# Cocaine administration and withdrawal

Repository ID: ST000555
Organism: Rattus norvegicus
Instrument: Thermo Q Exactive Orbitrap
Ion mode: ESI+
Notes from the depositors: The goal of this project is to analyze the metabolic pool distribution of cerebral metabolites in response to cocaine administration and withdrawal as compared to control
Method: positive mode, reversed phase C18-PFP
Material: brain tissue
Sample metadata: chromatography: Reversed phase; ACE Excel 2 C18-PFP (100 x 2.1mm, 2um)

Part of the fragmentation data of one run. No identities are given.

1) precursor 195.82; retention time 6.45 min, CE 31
164.07(100)

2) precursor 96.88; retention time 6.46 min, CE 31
55.17(14)
68.23(21)
69.25(76)
70.25(5)
79.14(100)
80.33(5)
88.18(9)
97.00(10)

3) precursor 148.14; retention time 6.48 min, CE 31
88.10(5)
101.09(16)
102.13(44)
121.00(28)
129.07(65)
130.08(100)

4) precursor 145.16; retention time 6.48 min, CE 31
85.10(36)
99.08(26)
127.05(100)

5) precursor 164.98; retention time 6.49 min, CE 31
117.99(20)
131.97(84)
133.02(100)
134.02(51)
134.99(4)
149.89(5)

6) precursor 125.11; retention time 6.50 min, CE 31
93.05(11)
107.03(100)
125.00(10)

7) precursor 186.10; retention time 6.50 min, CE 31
104.07(9)
110.07(92)
111.16(10)
120.03(11)
123.17(10)
126.15(12)
139.13(15)
140.10(14)
143.04(13)
151.10(9)
153.13(14)
154.01(24)
157.11(26)
158.09(12)
167.03(100)
168.11(48)
169.07(75)
170.10(69)

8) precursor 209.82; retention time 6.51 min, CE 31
139.01(6)
163.01(12)
164.02(7)
167.08(7)
177.89(100)
182.02(4)
191.02(5)
192.07(5)

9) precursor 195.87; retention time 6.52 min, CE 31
163.94(100)

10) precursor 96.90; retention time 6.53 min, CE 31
55.26(15)
69.15(16)
79.12(100)
97.20(3)

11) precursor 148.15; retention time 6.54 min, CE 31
88.14(6)
101.12(14)
102.11(47)
121.11(32)
129.10(54)
130.08(100)
131.08(4)

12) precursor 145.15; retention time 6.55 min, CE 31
85.09(34)
99.08(28)
127.04(100)
